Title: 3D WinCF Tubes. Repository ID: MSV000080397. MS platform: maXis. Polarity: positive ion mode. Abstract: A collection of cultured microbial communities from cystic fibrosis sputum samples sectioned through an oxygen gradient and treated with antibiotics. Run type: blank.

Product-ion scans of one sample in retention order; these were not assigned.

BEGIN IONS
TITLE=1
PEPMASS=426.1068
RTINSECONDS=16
204.0070 100
202.0097 13
205.0073 12
235.0498 8
326.1484 8
195.0523 7
267.0711 6
348.1334 5
243.1175 5
196.0551 5
206.0016 5
426.1048 4
230.1353 4
END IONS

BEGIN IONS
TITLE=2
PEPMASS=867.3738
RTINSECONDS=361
453.1689 100
454.1687 24
455.1687 13
437.1963 8
453.2433 6
438.1940 4
191.0362 4
END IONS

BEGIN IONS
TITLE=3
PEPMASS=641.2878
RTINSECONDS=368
367.1490 100
300.1133 93
434.1844 74
367.6538 50
119.0845 37
437.1949 35
166.0366 22
230.1408 21
368.1538 21
233.0764 18
157.1279 17
234.0818 16
288.1023 16
255.0988 15
END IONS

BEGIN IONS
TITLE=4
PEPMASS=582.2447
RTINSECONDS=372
437.1956 100
438.1974 24
439.1985 11
166.0972 10
119.0848 9
135.0029 8
449.1064 7
459.1969 6
377.1708 6
339.8282 5
125.0827 5
207.1124 5
358.1528 4
433.0880 4
END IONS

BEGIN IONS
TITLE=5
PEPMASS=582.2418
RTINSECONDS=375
437.1944 100
438.1938 15
166.1048 13
234.9338 13
162.0774 12
261.1024 12
119.0847 10
125.0337 10
167.0884 10
440.2070 10
169.1322 9
181.0191 9
304.1263 9
322.0415 9
END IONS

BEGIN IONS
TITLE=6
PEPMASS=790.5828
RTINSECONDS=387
184.0746 100
605.5466 49
175.1367 23
183.9595 17
407.3134 15
546.7688 13
117.0909 12
491.0473 12
694.6946 12
418.8355 12
574.8845 12
113.1284 11
162.0528 11
606.5523 11
END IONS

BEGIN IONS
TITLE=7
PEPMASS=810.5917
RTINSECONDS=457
184.0731 100
185.0763 11
749.5043 10
208.0006 9
332.9371 9
589.0447 8
366.1376 8
784.5670 8
123.1161 8
465.9853 7
243.8652 7
478.3211 7
566.2804 7
146.9860 7
END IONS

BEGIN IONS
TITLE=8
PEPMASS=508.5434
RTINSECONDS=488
508.5485 100
317.1059 18
199.9519 17
125.0045 17
256.2590 16
156.0160 15
387.1612 15
105.0696 14
132.9895 14
216.0201 14
284.2915 13
217.9879 12
505.9909 12
319.1978 11
END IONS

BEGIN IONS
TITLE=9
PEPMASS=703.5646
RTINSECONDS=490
184.0740 100
97.1033 17
213.1635 14
308.3601 14
563.5426 14
313.2804 13
406.1712 13
266.2867 13
127.1252 11
397.1043 11
138.0595 11
566.3380 11
305.2959 11
155.0096 10
END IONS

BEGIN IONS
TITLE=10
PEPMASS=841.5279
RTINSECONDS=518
184.0743 100
783.5789 15
185.0764 15
780.5880 13
579.5370 13
580.5380 13
782.5653 12
366.1378 11
784.5496 11
781.6248 10
264.2695 10
577.5153 9
415.4982 9
581.5412 9
END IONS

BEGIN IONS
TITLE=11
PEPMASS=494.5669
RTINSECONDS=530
494.5669 100
184.0755 12
250.8780 11
397.8057 11
490.5456 10
351.3423 10
427.0897 10
242.2447 9
253.0394 9
270.2719 8
184.8936 7
219.0575 7
260.0020 7
359.2067 7
END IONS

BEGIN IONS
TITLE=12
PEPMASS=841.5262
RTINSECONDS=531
184.0739 100
146.9810 17
783.5630 16
659.6008 15
780.6448 14
723.4899 12
838.6786 12
185.0755 10
497.6906 10
578.5222 9
636.2108 9
780.5850 9
654.6208 9
779.6044 9
END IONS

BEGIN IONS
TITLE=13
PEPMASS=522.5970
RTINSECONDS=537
522.5969 100
270.3166 30
184.0737 19
282.3249 16
245.1586 14
140.0694 14
185.1127 14
195.1215 13
307.9692 12
330.2228 11
431.3439 11
91.0551 11
338.2249 10
222.2198 9
END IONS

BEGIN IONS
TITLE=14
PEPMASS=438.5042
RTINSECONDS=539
438.5022 100
346.2009 15
379.2583 14
373.9041 12
359.2521 12
134.1060 12
215.2175 11
184.0729 11
436.2128 11
425.1654 11
239.1455 11
270.3210 10
317.2052 9
129.1368 9
END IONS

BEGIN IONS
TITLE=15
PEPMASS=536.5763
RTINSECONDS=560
536.5796 100
484.8167 9
130.8365 9
284.2883 9
178.1104 8
311.3165 8
99.1189 7
256.2653 7
420.2159 7
499.2881 7
400.9956 7
184.0755 7
239.1883 7
240.2717 7
END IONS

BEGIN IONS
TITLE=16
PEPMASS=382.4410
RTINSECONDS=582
382.4409 100
324.3240 32
102.0957 15
143.1625 14
273.1355 13
197.1062 13
195.1324 12
158.1886 12
144.0105 11
264.3147 10
264.2705 9
215.2639 9
199.0730 8
354.4191 8
END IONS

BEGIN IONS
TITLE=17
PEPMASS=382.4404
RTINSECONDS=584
382.4409 100
324.3239 25
86.0977 17
109.1157 15
184.0798 14
152.8072 14
294.1698 13
104.9921 13
211.1134 12
149.0901 12
264.2661 11
321.1786 11
215.1063 11
157.0978 10
END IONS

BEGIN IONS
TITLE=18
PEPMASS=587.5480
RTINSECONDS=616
587.5488 100
185.8840 13
124.0863 13
585.6206 13
184.0726 13
421.2144 13
454.2046 12
515.4646 11
217.1285 11
112.1095 10
182.8906 10
529.4541 10
363.1237 10
250.1760 9
END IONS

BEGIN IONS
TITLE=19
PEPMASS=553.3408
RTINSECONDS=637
550.6301 100
497.2796 62
551.6287 31
270.3182 22
498.2770 20
254.2816 16
431.2525 15
385.1530 14
118.0824 14
256.2683 14
299.1238 14
255.2932 13
163.1496 13
441.2167 13
END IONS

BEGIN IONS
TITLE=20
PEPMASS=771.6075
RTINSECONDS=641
184.0739 100
771.6111 55
164.0118 28
185.0781 21
725.5037 18
578.4507 16
628.5443 16
233.0853 16
629.5462 16
401.2227 15
627.5261 15
183.9724 15
342.3097 15
495.4138 15
END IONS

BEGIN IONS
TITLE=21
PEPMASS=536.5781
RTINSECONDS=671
282.2802 100
536.5768 73
299.3006 32
283.2832 22
534.5632 16
270.3076 15
268.2987 12
110.1147 12
298.3029 11
284.2963 11
132.9848 11
141.0936 11
517.4435 10
281.2979 10
END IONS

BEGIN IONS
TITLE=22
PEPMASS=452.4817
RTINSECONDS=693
452.4824 100
254.9877 15
450.3412 14
240.0253 13
149.0296 12
218.9251 12
176.0669 11
162.9974 11
190.0156 11
315.1619 11
449.3083 11
133.0857 11
327.0836 11
247.9740 10
END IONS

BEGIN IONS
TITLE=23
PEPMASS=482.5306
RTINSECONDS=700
482.5335 100
480.5522 51
254.2872 41
480.5081 29
230.2541 18
339.3052 14
464.5237 14
423.4835 13
283.3262 12
266.0799 11
345.0229 11
209.9807 11
344.2148 11
162.9980 10
END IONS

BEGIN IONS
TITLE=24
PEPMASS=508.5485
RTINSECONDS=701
508.5480 100
254.2847 33
256.2647 17
285.3043 16
162.0475 15
109.0994 12
493.5595 12
98.9193 12
139.0355 12
252.2689 12
481.2529 11
184.8913 11
244.9226 11
82.9455 10
END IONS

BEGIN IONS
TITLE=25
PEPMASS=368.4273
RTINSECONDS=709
368.4244 100
324.3272 17
256.3203 16
235.2061 16
132.0676 14
255.9894 14
249.2536 13
126.0766 13
133.0976 13
307.3181 13
90.9753 12
267.1575 12
124.0890 12
185.8929 12
END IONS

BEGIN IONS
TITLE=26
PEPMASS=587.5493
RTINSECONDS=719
587.5536 100
584.6194 13
163.0482 12
94.0671 12
315.2043 11
283.2742 11
418.2509 11
216.9212 11
178.1317 11
585.6094 11
357.1413 10
109.1013 10
283.3211 10
291.0079 9
END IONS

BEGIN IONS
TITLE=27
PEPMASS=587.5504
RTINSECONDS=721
587.5515 100
474.3317 14
176.0661 14
527.4205 13
165.1112 13
224.8956 12
316.1164 12
459.3172 12
459.2788 12
264.8427 12
309.0385 12
372.9754 12
383.1519 12
584.6163 12
END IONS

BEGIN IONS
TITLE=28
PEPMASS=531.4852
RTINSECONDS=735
531.4844 100
226.9493 20
200.0332 15
190.0176 13
133.0856 13
158.9634 12
529.3609 12
184.8880 11
275.9349 11
199.0757 11
528.5552 10
333.1077 10
147.0197 10
415.1820 10
END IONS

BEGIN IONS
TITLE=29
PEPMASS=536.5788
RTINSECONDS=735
536.5807 100
282.2775 21
283.2798 18
111.1161 12
165.0033 12
239.1851 12
174.0246 11
212.2356 11
176.0628 11
275.0210 10
290.1503 10
307.1636 10
281.2955 10
195.1212 10
END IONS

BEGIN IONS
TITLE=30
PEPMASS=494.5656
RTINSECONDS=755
494.5710 100
163.0003 25
492.5482 21
238.2551 16
253.0493 15
476.4723 15
268.3054 15
162.0474 15
476.5070 15
107.9728 14
90.9775 14
478.5356 13
464.5075 13
177.0512 12
END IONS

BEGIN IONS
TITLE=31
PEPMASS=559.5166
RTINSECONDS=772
559.5164 100
226.9489 14
216.9197 14
520.5184 12
516.4086 11
224.0429 10
539.3110 10
101.0579 10
396.9021 10
176.0682 10
321.9167 10
195.9747 9
158.9671 9
156.9808 9
END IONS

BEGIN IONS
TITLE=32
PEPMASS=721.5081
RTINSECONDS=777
685.4376 100
551.3306 19
184.0719 14
158.9641 13
608.3998 12
577.5298 11
607.3943 11
389.9482 10
216.9230 9
656.9916 9
419.1054 8
664.4579 8
663.4439 8
169.0784 8
END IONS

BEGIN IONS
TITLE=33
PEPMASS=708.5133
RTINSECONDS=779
551.3307 100
663.4559 88
607.3926 82
495.2678 49
664.4593 46
552.3340 37
608.3929 33
496.2703 28
609.3995 16
665.4503 15
497.2608 11
439.2052 8
607.4761 7
440.2165 7
END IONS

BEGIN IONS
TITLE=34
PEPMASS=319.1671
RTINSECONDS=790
319.1659 100
213.1147 43
184.8878 18
122.0906 15
165.1006 15
196.0918 15
218.1054 15
236.1156 15
135.0699 15
179.1227 14
191.0034 13
123.1009 13
237.1143 12
212.1056 12
END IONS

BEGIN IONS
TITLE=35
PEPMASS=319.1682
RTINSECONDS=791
319.1665 100
213.1137 45
237.1162 31
278.1463 17
236.1032 14
212.1087 13
279.1374 13
238.1174 11
251.1330 11
262.1127 10
235.0997 10
245.0807 10
180.1110 9
303.1407 9
END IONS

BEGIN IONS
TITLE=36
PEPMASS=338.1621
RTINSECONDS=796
296.1524 100
336.1939 43
213.1142 34
230.1365 32
124.0866 30
214.1190 25
295.1700 20
237.1155 19
187.0923 16
215.0950 16
148.0871 15
107.0612 15
149.9825 15
175.0806 15
END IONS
